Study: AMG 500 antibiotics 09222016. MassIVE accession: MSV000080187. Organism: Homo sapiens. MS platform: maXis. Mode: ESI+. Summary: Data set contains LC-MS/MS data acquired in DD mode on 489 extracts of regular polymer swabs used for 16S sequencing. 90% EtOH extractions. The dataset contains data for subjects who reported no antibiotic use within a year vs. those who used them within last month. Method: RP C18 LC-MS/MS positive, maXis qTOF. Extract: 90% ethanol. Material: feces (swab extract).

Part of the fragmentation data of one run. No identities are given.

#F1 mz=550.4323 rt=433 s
mz_array = [550.429, 312.299, 311.295, 95.087, 87.043];
intensity_array = [41, 185, 999, 30, 62];

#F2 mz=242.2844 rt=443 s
mz_array = [151.051, 127.151, 123.123];
intensity_array = [241, 999, 861];

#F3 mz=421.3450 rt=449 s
mz_array = [419.332, 322.288, 313.313, 308.230, 306.222, 253.152, 227.203, 218.099, 205.106, 195.122, 193.101, 179.179, 175.146, 173.137, 171.086, 168.058, 163.153, 154.943, 131.086, 101.056, 99.119, 98.984, 89.061, 81.070];
intensity_array = [297, 40, 28, 48, 21, 36, 100, 48, 25, 29, 37, 25, 28, 25, 39, 47, 44, 28, 39, 32, 36, 999, 31, 43];

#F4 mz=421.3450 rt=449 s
mz_array = [419.328, 419.282, 416.288, 406.353, 405.351, 395.370, 312.299, 311.279, 285.220, 279.165, 276.154, 223.166, 221.232, 203.172, 192.155, 188.153, 175.150, 171.113, 149.135, 140.009, 116.994, 111.116, 110.108, 100.994, 99.081, 98.984, 95.084, 89.060];
intensity_array = [367, 80, 36, 50, 30, 40, 29, 43, 30, 35, 41, 44, 31, 38, 64, 40, 40, 35, 55, 30, 97, 35, 40, 60, 40, 999, 70, 50];

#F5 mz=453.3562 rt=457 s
mz_array = [453.355, 451.403, 437.414, 436.421, 327.308, 325.249, 267.178, 244.133, 219.132, 187.037, 183.116, 173.111, 171.140, 149.124, 120.055, 116.992, 98.984, 97.930, 85.103];
intensity_array = [999, 18, 16, 33, 18, 21, 30, 35, 16, 45, 28, 15, 23, 19, 19, 36, 449, 34, 20];

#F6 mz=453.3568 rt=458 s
mz_array = [453.357, 451.295, 443.358, 383.334, 367.138, 366.312, 310.173, 280.212, 270.310, 268.306, 267.172, 230.195, 226.217, 221.228, 195.133, 193.033, 187.035, 186.087, 184.137, 158.108, 131.085, 116.998, 99.078, 98.984, 97.100, 93.069, 89.057, 85.099];
intensity_array = [999, 41, 22, 24, 29, 38, 28, 42, 67, 34, 73, 59, 38, 38, 25, 35, 93, 35, 34, 27, 44, 44, 37, 916, 28, 24, 32, 44];

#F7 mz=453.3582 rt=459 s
mz_array = [453.356, 451.307, 451.281, 450.411, 437.306, 411.307, 408.412, 373.384, 307.226, 299.244, 267.168, 266.205, 256.235, 249.222, 235.112, 229.201, 187.042, 184.119, 183.137, 180.094, 167.077, 153.127, 98.984];
intensity_array = [682, 56, 43, 91, 40, 27, 32, 46, 66, 27, 41, 22, 63, 68, 51, 45, 95, 63, 90, 55, 53, 33, 999];

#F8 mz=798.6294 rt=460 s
mz_array = [798.630, 795.614, 795.531, 782.615, 781.607, 435.370, 386.674, 369.360, 368.361, 367.357, 349.238, 312.294, 291.211, 233.175, 221.145, 195.128, 186.122, 175.133, 146.112, 137.107, 133.084, 118.094, 117.091, 115.076, 101.058, 97.067, 89.059, 87.045];
intensity_array = [419, 33, 62, 55, 82, 37, 40, 38, 301, 999, 33, 38, 43, 66, 43, 34, 37, 327, 47, 67, 74, 37, 228, 65, 44, 43, 50, 38];

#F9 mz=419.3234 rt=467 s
mz_array = [417.418, 417.379, 417.312, 312.293, 311.299, 294.224, 242.193, 237.164, 231.203, 189.076, 177.162, 175.064, 167.057, 167.018, 162.049, 151.148, 150.034, 149.135, 149.022, 145.105, 135.018, 130.073, 127.146, 123.108, 121.026, 99.115, 81.067];
intensity_array = [248, 215, 342, 208, 335, 161, 174, 188, 275, 181, 349, 194, 221, 80, 188, 255, 241, 248, 999, 295, 174, 141, 858, 221, 188, 147, 248];

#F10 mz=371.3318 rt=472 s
mz_array = [371.334, 369.393, 369.321, 354.303, 353.335, 329.276, 247.203, 247.160, 227.084, 219.211, 217.154, 167.090, 155.054, 149.095, 123.119, 111.077, 102.066, 97.099, 95.084, 89.060, 83.084, 81.058];
intensity_array = [999, 143, 283, 81, 67, 81, 81, 95, 73, 54, 86, 67, 73, 59, 89, 97, 86, 49, 65, 97, 105, 95];

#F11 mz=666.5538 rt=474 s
mz_array = [666.551, 664.550, 664.487, 663.483, 651.548, 650.523, 649.531, 543.467, 543.444, 495.264, 381.372, 368.358, 367.359, 327.300, 311.296, 283.264, 264.230, 233.179, 205.198, 175.132, 157.120, 133.089, 121.103, 117.090, 115.114, 109.103, 101.102, 87.044];
intensity_array = [70, 48, 71, 115, 22, 40, 89, 25, 26, 28, 37, 167, 999, 23, 27, 60, 26, 44, 21, 59, 25, 25, 31, 92, 60, 36, 23, 25];

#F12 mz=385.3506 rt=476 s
mz_array = [385.347, 383.336, 331.345, 261.963, 259.198, 195.114, 178.151, 170.079, 157.068, 143.087, 123.117, 111.111, 109.066, 97.103, 97.064];
intensity_array = [972, 999, 149, 54, 95, 112, 63, 171, 153, 153, 130, 194, 149, 230, 50];

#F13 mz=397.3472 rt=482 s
mz_array = [397.351, 395.393, 395.331, 394.318, 381.354, 348.372, 347.373, 335.301, 318.167, 311.293, 283.257, 259.155, 255.211, 195.207, 195.180, 173.132, 171.105, 163.160, 157.106, 156.093, 145.073, 137.130, 121.104, 109.104, 95.083, 93.069, 87.030, 81.068];
intensity_array = [999, 122, 513, 73, 51, 60, 73, 53, 82, 71, 44, 53, 53, 71, 66, 55, 60, 80, 95, 80, 106, 186, 166, 51, 71, 155, 80, 161];

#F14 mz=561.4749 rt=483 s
mz_array = [561.480, 559.389, 399.247, 369.363, 368.361, 367.357, 330.047, 311.323, 310.374, 310.308, 309.323, 299.304, 282.282, 281.309, 264.267, 251.080, 133.081, 126.083, 124.087, 120.978, 89.058, 87.045, 83.048];
intensity_array = [22, 39, 22, 23, 194, 999, 21, 32, 22, 123, 33, 42, 130, 29, 29, 22, 40, 22, 97, 22, 52, 35, 20];

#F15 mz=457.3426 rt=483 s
mz_array = [457.342, 455.449, 455.346, 455.296, 439.388, 437.329, 420.319, 416.476, 399.363, 396.264, 311.292, 229.148, 228.094, 195.114, 191.162, 177.126, 176.142, 175.056, 172.089, 171.115, 164.059, 151.076, 124.120, 123.115, 110.099, 105.071, 97.103, 85.029];
intensity_array = [999, 43, 97, 64, 45, 56, 62, 62, 45, 50, 87, 52, 41, 45, 58, 45, 64, 85, 68, 41, 56, 87, 80, 54, 64, 56, 58, 54];

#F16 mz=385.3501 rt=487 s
mz_array = [385.347, 383.338, 347.269, 339.349, 338.340, 333.344, 310.218, 290.310, 283.236, 274.231, 261.257, 247.242, 210.140, 171.116, 153.071, 133.086, 123.118, 117.072, 114.093, 97.066, 77.005];
intensity_array = [999, 71, 106, 142, 94, 173, 63, 157, 63, 94, 110, 130, 145, 102, 110, 157, 43, 102, 138, 197, 153];

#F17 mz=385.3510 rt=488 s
mz_array = [385.353, 383.329, 369.350, 367.384, 367.305, 365.320, 343.258, 341.215, 340.350, 338.371, 259.125, 245.283, 231.177, 212.067, 203.152, 199.102, 171.124, 83.088];
intensity_array = [999, 149, 47, 41, 43, 61, 61, 65, 57, 39, 39, 73, 57, 67, 53, 45, 69, 98];

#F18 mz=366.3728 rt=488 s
mz_array = [366.377, 350.346, 349.338, 282.281, 279.259, 273.259, 268.216, 242.204, 229.155, 213.172, 198.181, 187.114, 179.139, 173.132, 160.118, 156.144, 155.146, 139.131, 139.112, 128.100, 125.131, 121.103, 113.095, 111.082, 93.070, 87.041, 83.084];
intensity_array = [999, 144, 91, 95, 144, 159, 87, 102, 129, 151, 140, 185, 136, 129, 121, 91, 140, 79, 148, 98, 121, 121, 83, 64, 189, 136, 129];

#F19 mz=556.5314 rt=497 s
mz_array = [556.535, 539.523, 538.520, 536.503, 521.515, 520.511, 302.307, 288.284, 286.281, 284.294, 283.274, 282.278, 270.279, 268.264, 254.246, 240.270, 177.169, 175.147, 125.135, 124.088, 123.120, 123.092, 111.117, 109.102, 105.048, 97.101, 95.085, 83.086];
intensity_array = [522, 243, 999, 46, 59, 129, 114, 50, 49, 183, 40, 52, 237, 81, 57, 46, 55, 67, 42, 151, 74, 42, 59, 103, 45, 133, 64, 111];

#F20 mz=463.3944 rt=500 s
mz_array = [461.423, 461.383, 461.291, 460.366, 430.368, 427.195, 421.360, 402.403, 322.251, 312.302, 311.285, 237.125, 206.197, 201.159, 188.088, 165.068, 161.093, 159.118, 149.136, 147.091, 123.117, 122.106, 117.000, 107.086, 100.992, 98.984, 83.086, 81.071];
intensity_array = [45, 146, 38, 60, 30, 32, 36, 31, 42, 39, 31, 31, 25, 25, 39, 28, 26, 26, 28, 37, 54, 37, 59, 26, 42, 999, 34, 25];

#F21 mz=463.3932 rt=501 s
mz_array = [461.380, 420.334, 411.371, 403.355, 311.299, 260.242, 205.106, 179.089, 178.089, 167.069, 166.170, 163.151, 163.115, 143.052, 133.099, 116.995, 113.134, 109.101, 98.984, 95.088];
intensity_array = [142, 25, 24, 21, 29, 27, 21, 20, 22, 21, 27, 26, 22, 21, 21, 121, 26, 21, 999, 27];

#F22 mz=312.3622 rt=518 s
mz_array = [312.363, 310.304, 268.103, 191.170, 143.103, 143.006, 141.074, 121.100, 87.042];
intensity_array = [999, 113, 85, 124, 72, 72, 88, 61, 77];

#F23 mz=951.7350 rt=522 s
mz_array = [312.298, 311.295, 284.268, 283.263, 256.236, 255.232, 228.204, 227.202];
intensity_array = [52, 186, 172, 999, 150, 932, 33, 253];

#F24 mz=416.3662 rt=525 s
mz_array = [416.365, 414.382, 413.375, 399.353, 397.346, 290.267, 209.138, 205.123, 192.107, 191.108, 189.096, 187.109, 177.091, 176.082, 164.078, 163.077, 152.079, 151.075, 150.068, 149.103, 135.086, 133.089, 125.131, 124.084, 123.077, 115.053, 83.085, 81.067];
intensity_array = [999, 220, 36, 27, 30, 24, 23, 232, 30, 262, 23, 43, 158, 32, 26, 43, 136, 898, 70, 23, 39, 35, 27, 45, 57, 28, 41, 34];

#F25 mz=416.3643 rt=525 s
mz_array = [416.366, 414.385, 220.147, 219.139, 205.123, 201.127, 192.111, 191.106, 177.092, 176.082, 165.095, 164.116, 163.073, 161.100, 152.081, 151.076, 150.067, 137.061, 123.081, 122.072, 113.134, 107.049, 83.087];
intensity_array = [999, 101, 16, 26, 47, 23, 45, 119, 99, 22, 24, 15, 24, 15, 61, 734, 130, 30, 47, 33, 15, 21, 22];

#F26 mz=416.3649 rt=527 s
mz_array = [416.366, 414.382, 205.122, 191.107, 177.091, 176.084, 164.084, 163.073, 152.081, 151.076, 150.068, 135.081, 123.080, 122.074, 121.065];
intensity_array = [999, 60, 84, 236, 137, 19, 37, 19, 90, 860, 92, 19, 64, 23, 26];

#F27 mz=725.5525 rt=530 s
mz_array = [725.555, 721.508, 703.577, 619.690, 543.208, 486.511, 486.028, 475.313, 429.470, 336.272, 312.298, 311.294, 311.225, 286.265, 283.262, 273.124, 257.051, 255.236, 227.228, 199.159, 176.077, 175.135, 138.102, 137.108, 121.069, 117.089, 108.086, 89.065];
intensity_array = [999, 16, 20, 33, 16, 20, 20, 17, 17, 17, 58, 145, 25, 28, 48, 21, 18, 17, 27, 29, 18, 22, 17, 17, 16, 39, 18, 22];

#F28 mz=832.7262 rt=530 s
mz_array = [832.722, 830.712, 830.654, 829.692, 829.624, 828.715, 828.619, 802.241, 523.393, 419.893, 313.296, 312.298, 311.294, 309.281, 308.269, 291.212, 284.265, 283.262, 233.176, 233.138, 228.201, 195.145, 170.123, 121.099, 117.092, 99.080, 87.045, 83.084];
intensity_array = [999, 46, 34, 24, 52, 27, 50, 24, 21, 28, 43, 54, 358, 37, 24, 39, 58, 403, 45, 41, 27, 21, 21, 21, 85, 22, 28, 30];

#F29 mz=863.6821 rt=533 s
mz_array = [312.299, 311.296, 284.267, 283.263, 256.236, 255.232, 228.205, 227.201];
intensity_array = [27, 145, 177, 999, 151, 989, 29, 150];

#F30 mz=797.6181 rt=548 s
mz_array = [797.615, 794.667, 793.666, 284.265, 283.264, 256.239, 255.235, 117.093];
intensity_array = [999, 10, 8, 8, 17, 12, 20, 6];
